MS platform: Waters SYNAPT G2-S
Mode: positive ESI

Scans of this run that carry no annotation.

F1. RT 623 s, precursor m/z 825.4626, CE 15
mz,intensity
84.080,337
141.101,218
142.123,450
167.064,230
461.379,236
522.721,208
566.661,273
592.269,227
663.790,227
684.187,205
687.770,714
695.190,211
707.327,530
724.875,316
728.421,273
741.121,264
741.724,276
759.094,236
760.372,227
778.418,239
785.837,463
797.275,328
803.734,227
806.387,233
808.580,999
813.181,282
822.594,383
823.793,340

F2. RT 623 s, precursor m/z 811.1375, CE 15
mz,intensity
120.079,795
227.200,440
232.103,440
312.968,719
519.198,433
646.848,650
648.664,503
650.702,531
659.578,412
672.332,405
677.333,510
700.066,496
702.157,845
727.411,566
730.689,461
733.371,454
762.422,566
767.617,685
776.734,510
778.405,496
778.811,999
779.415,650
783.931,685
786.295,810
793.403,859
799.082,636
803.385,384
805.461,440

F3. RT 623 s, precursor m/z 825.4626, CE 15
mz,intensity
110.070,169
129.102,407
136.076,254
200.073,187
277.152,169
347.222,182
359.180,204
433.852,552
443.140,155
456.249,201
554.314,187
584.273,153
660.819,212
701.980,402
712.093,174
712.201,147
715.605,179
719.926,225
737.607,212
742.653,214
746.613,228
750.540,238
760.759,158
764.057,354
778.178,228
794.775,161
806.386,169
808.016,999

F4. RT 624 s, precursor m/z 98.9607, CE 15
mz,intensity
98.982,999

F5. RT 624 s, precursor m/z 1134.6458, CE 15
mz,intensity
337.800,438
911.730,571
917.634,517
923.397,590
939.270,807
942.789,513
947.055,397
961.690,484
966.648,426
968.769,763
975.659,480
986.242,444
989.426,410
1002.631,463
1018.754,379
1030.175,623
1031.823,999
1055.997,477
1062.557,413
1069.096,383
1077.563,378
1088.157,512
1089.728,393
1107.832,423
1110.034,385
1110.322,527
1123.997,428
1124.917,761

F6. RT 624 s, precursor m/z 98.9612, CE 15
mz,intensity
60.295,195
94.037,999

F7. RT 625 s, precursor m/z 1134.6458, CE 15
mz,intensity
346.119,295
411.504,384
550.745,307
626.554,412
637.636,320
706.793,344
781.235,344
800.722,348
848.400,275
872.818,667
900.513,550
920.278,412
922.539,392
937.096,259
967.099,999
972.172,461
980.445,315
984.091,372
990.114,554
1025.242,683
1057.382,421
1059.514,311
1067.119,546
1094.371,271
1099.202,360
1101.115,368
1129.071,465
1131.932,360

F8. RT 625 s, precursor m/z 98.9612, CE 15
mz,intensity
74.017,999

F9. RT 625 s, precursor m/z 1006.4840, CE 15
mz,intensity
839.813,907
841.358,635
854.637,851
865.309,599
872.685,593
874.030,692
875.719,746
886.571,569
887.663,605
894.330,656
896.992,664
903.833,888
907.744,999
908.543,710
914.798,765
919.789,617
923.826,675
933.206,805
937.221,619
940.873,576
951.755,559
953.308,696
958.627,564
963.564,827
971.822,875
973.480,741
973.660,808
1000.152,930

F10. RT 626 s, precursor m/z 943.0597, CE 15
mz,intensity
74.041,999
136.076,153
328.665,705
427.213,182
434.276,221
594.640,195
603.022,245
618.047,313
635.525,252
641.797,256
682.376,138
734.925,156
772.408,160
774.432,294
788.411,169
808.862,580
819.388,383
865.212,164
869.438,156
890.493,166
912.311,145
915.604,335
918.196,510
918.328,223
921.387,202
932.473,289
935.356,451
939.620,267

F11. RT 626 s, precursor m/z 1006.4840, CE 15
mz,intensity
136.074,215
234.821,999
296.769,502
390.370,401
493.237,290
549.720,892
570.057,243
613.877,224
710.141,222
749.963,331
809.511,233
819.628,247
821.153,266
841.558,313
871.311,217
883.046,231
926.346,385
934.199,443
939.216,318
942.914,406
946.033,331
951.709,219
990.648,222
991.094,567
992.945,290
1000.385,721
1001.829,245
1004.046,278

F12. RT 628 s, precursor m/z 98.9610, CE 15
mz,intensity
51.941,341
56.078,112
59.930,83
61.041,999
62.081,398
63.964,450
64.958,218
66.098,584
70.890,408
81.060,77
81.901,549
81.955,918
83.109,63
90.929,67
95.116,63

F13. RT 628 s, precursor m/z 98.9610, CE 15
mz,intensity
57.761,999

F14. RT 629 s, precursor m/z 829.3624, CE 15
mz,intensity
86.910,395
131.037,999
139.071,350
153.865,259
182.082,342
205.912,535
240.980,312
245.024,529
283.332,376
306.103,316
337.788,679
636.600,249
687.183,330
703.791,245
730.822,349
774.122,379
775.485,342
785.820,784
791.973,597
794.843,353
796.808,282
798.736,543
805.006,382
805.905,710
808.476,252
826.123,391
826.512,440
826.529,282

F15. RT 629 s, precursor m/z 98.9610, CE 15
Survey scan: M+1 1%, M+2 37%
mz,intensity
55.289,59
66.540,999

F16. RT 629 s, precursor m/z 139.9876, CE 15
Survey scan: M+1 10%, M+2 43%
mz,intensity
93.044,487
96.078,794
100.956,897
123.833,999

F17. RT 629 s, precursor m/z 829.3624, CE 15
mz,intensity
127.087,144
128.069,139
132.107,155
301.128,157
375.171,181
376.186,184
386.701,181
465.256,208
491.727,149
499.244,160
563.609,192
565.984,184
570.608,160
580.120,155
646.331,264
665.268,346
704.360,168
715.359,522
726.112,176
734.026,999
745.421,189
748.411,163
774.075,314
775.248,565
781.905,155
798.063,250
813.109,213
814.931,168

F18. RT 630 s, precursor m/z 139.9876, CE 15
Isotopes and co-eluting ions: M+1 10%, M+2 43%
mz,intensity
98.964,918
121.738,449
129.073,999

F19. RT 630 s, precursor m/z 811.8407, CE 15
mz,intensity
71.073,195
86.095,199
120.080,170
133.077,999
140.013,398
186.916,380
224.141,388
226.995,372
290.354,235
371.199,246
407.676,197
443.734,181
476.886,244
656.898,215
715.641,197
726.256,207
735.291,388
753.292,319
757.890,438
760.212,193
763.796,175
767.126,510
779.659,181
782.397,181
796.727,183
806.606,244
807.258,394
807.799,284

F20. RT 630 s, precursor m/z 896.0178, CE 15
mz,intensity
132.082,330
159.090,180
179.096,196
310.936,295
332.776,210
368.340,261
404.224,210
558.301,215
636.479,205
672.846,547
706.182,295
723.185,265
753.366,265
756.096,185
766.609,390
776.769,201
785.023,275
788.755,226
791.021,251
800.123,208
820.249,302
855.328,272
861.245,406
872.738,683
877.382,999
880.455,275
880.665,235
890.470,247

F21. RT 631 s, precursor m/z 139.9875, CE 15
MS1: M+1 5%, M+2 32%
mz,intensity
100.952,331
133.061,356
135.172,999
138.080,440

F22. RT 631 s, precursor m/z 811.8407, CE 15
mz,intensity
173.057,135
225.101,89
346.140,93
358.867,123
362.169,103
446.966,420
450.870,115
469.145,87
478.250,150
513.789,150
559.828,93
584.063,103
628.865,146
678.068,123
681.397,119
682.856,152
692.191,93
735.414,103
735.814,273
736.677,103
763.626,131
786.452,127
787.757,97
789.577,999
790.726,160
797.841,119
798.342,91
803.417,91

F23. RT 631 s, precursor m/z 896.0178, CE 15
mz,intensity
86.097,517
130.050,299
136.076,380
159.091,320
486.459,654
550.453,517
579.636,385
582.257,416
589.339,345
667.822,360
689.189,396
705.984,345
746.181,781
748.391,497
752.373,314
760.663,314
768.960,411
778.700,477
796.224,374
801.922,345
807.730,416
827.076,999
834.363,289
842.604,345
850.859,456
880.462,451
887.813,325
890.141,461

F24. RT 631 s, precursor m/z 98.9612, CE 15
mz,intensity
58.153,999

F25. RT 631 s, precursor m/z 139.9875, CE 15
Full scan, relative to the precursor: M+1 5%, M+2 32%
mz,intensity
59.931,242
74.174,200
98.960,242
136.694,999

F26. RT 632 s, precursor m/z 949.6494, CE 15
mz,intensity
65.028,822
78.021,356
154.982,379
159.112,739
802.574,586
806.729,500
807.836,470
808.771,339
837.196,442
840.520,384
855.481,588
860.412,999
860.727,545
861.573,364
866.706,491
875.640,354
876.060,804
884.028,527
885.293,390
901.838,396
902.034,434
904.184,504
908.959,561
911.750,442
914.373,340
924.971,527
937.127,339
940.636,567

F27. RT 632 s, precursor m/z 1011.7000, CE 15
mz,intensity
129.105,300
251.217,999
486.446,269
559.252,296
585.910,260
612.925,373
781.433,257
795.416,312
819.832,461
825.448,553
859.225,354
860.308,257
869.632,333
879.169,315
894.799,657
916.663,437
933.031,492
939.698,513
940.224,532
942.178,495
952.751,294
954.512,284
969.885,287
974.050,321
1003.016,275
1004.835,568
1007.534,287
1007.947,287

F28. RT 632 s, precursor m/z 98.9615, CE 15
mz,intensity
56.515,999

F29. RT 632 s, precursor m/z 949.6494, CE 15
mz,intensity
253.951,869
258.151,178
300.815,999
437.432,479
604.883,293
707.138,301
742.039,255
751.372,224
751.749,293
760.958,339
766.204,199
787.271,265
844.788,219
860.242,224
870.447,375
878.695,545
889.151,329
892.483,194
902.579,219
903.671,441
909.478,308
917.987,168
928.733,831
933.905,240
946.686,451
946.892,260
947.648,268
947.946,268

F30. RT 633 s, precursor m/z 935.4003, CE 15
mz,intensity
90.908,332
141.147,732
143.176,291
785.425,491
821.048,290
822.335,298
824.194,484
834.096,295
852.828,314
854.286,426
857.617,330
859.097,412
868.930,441
869.651,617
887.059,531
888.292,349
893.769,372
900.215,464
906.297,614
908.341,926
913.395,531
919.118,616
919.508,798
922.273,999
924.116,481
925.026,359
926.182,450
931.102,381

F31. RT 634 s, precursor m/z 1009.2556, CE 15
mz,intensity
589.459,298
674.324,356
688.369,241
710.254,275
730.066,260
740.863,304
743.820,371
753.359,244
783.521,636
795.460,304
816.506,306
865.507,252
875.619,348
886.265,379
901.461,239
910.617,337
914.958,413
927.125,345
942.237,999
947.524,296
972.054,724
972.857,254
985.122,714
995.509,413
998.634,265
1006.359,239
1006.962,231
1009.266,503

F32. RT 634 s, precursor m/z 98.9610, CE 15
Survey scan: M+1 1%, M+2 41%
mz,intensity
92.080,999
92.120,30

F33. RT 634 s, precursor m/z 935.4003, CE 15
mz,intensity
120.079,356
247.119,371
396.422,429
476.230,413
514.224,586
548.262,445
573.542,643
677.026,392
687.303,518
720.936,398
732.892,591
742.853,999
747.218,413
779.066,387
820.682,413
821.450,392
825.362,565
829.453,738
832.296,450
844.056,455
846.882,366
852.298,659
855.539,884
879.230,622
889.672,403
895.686,403
898.474,821
905.068,518

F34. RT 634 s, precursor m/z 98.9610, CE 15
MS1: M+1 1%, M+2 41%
mz,intensity
53.538,679
56.708,999

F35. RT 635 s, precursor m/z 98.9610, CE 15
mz,intensity
50.945,43
50.969,124
52.937,92
55.986,973
58.004,98
58.911,371
64.988,58
67.002,52
68.038,101
71.899,803
71.913,276
73.085,285
75.960,53
77.876,98
78.081,83
78.929,190
79.097,75
80.973,86
85.066,104
85.947,57
86.003,56
87.040,181
90.041,72
92.945,999
92.984,40
93.023,60
97.049,711

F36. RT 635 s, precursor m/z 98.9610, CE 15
mz,intensity
78.456,999

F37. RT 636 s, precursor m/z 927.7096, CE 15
mz,intensity
76.936,306
123.894,484
286.359,284
701.187,320
733.542,181
766.302,234
773.689,476
777.105,888
846.402,193
846.822,599
847.139,322
849.109,289
851.816,194
855.209,892
857.797,271
862.666,174
868.804,257
870.550,291
879.887,328
886.312,235
894.159,229
896.103,255
900.303,350
900.952,358
908.875,201
912.649,999
916.958,315
922.864,258

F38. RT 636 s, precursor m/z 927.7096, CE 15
mz,intensity
127.862,999
350.185,79
484.229,123
568.795,231
599.323,120
670.465,107
687.681,75
688.391,77
697.384,133
718.212,86
720.210,133
768.950,104
779.735,79
799.033,156
836.111,72
839.017,88
839.237,152
859.480,190
864.169,128
873.145,110
887.063,151
902.429,136
906.194,83
909.085,185
911.984,202
915.461,203
920.490,74
922.113,79

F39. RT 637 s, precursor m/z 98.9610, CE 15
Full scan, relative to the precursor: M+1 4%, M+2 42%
mz,intensity
77.149,999

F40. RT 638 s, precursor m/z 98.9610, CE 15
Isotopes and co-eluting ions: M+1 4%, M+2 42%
mz,intensity
65.104,999
81.855,488
87.357,644
88.340,666

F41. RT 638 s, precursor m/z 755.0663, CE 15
mz,intensity
100.075,273
138.129,273
173.131,460
211.145,465
215.222,515
253.123,385
297.074,230
315.211,323
339.312,385
341.013,348
398.767,304
422.834,329
449.882,285
497.292,285
605.455,434
612.357,403
613.011,354
613.926,279
629.435,726
673.391,254
694.113,999
716.529,397
721.247,341
724.684,304
729.780,422
738.340,304
747.357,242
753.393,360

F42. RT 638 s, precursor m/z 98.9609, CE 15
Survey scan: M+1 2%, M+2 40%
mz,intensity
59.910,818
83.934,999
88.106,636

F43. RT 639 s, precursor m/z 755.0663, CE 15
mz,intensity
72.081,70
84.077,61
125.104,45
197.114,61
214.085,61
267.203,78
267.237,57
268.124,68
296.054,66
318.981,66
407.256,123
457.017,63
469.914,63
494.936,63
496.309,81
502.122,71
523.306,65
559.395,100
600.109,999
600.253,47
634.853,53
698.138,89
705.660,87
709.119,92
713.368,47
742.404,76
747.841,63
749.912,128

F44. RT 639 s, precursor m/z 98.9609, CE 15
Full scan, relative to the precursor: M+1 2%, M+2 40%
mz,intensity
57.802,999

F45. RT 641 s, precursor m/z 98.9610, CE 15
mz,intensity
50.995,570
59.921,999
69.076,380
73.092,206
77.996,454
84.874,355
89.951,239
93.080,116
95.032,322

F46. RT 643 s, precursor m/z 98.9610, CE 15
mz,intensity
51.009,32
52.928,62
53.928,257
58.032,59
60.014,159
60.899,40
61.910,123
62.903,999
62.935,30
66.093,354
67.930,52
68.017,64
71.033,67
71.093,33
72.888,74
72.965,137
83.010,46
83.920,52
84.884,34
85.039,64

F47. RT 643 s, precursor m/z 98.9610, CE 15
mz,intensity
53.583,999
59.907,819

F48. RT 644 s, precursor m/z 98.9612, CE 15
mz,intensity
52.164,999
62.833,233
87.077,198
94.761,259

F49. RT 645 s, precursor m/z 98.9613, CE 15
mz,intensity
53.437,999
84.313,517
94.859,827

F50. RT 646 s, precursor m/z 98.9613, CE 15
mz,intensity
54.200,999

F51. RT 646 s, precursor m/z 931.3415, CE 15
mz,intensity
164.195,999
191.930,91
250.103,575
514.038,154
576.488,85
652.867,122
688.172,107
704.696,144
718.359,107
737.078,111
752.780,81
755.905,89
759.258,95
768.411,165
770.773,138
775.662,73
794.769,151
829.096,86
832.178,86
844.147,79
849.434,121
866.128,77
866.446,109
873.898,116
884.488,80
887.043,87
916.296,97
922.036,89
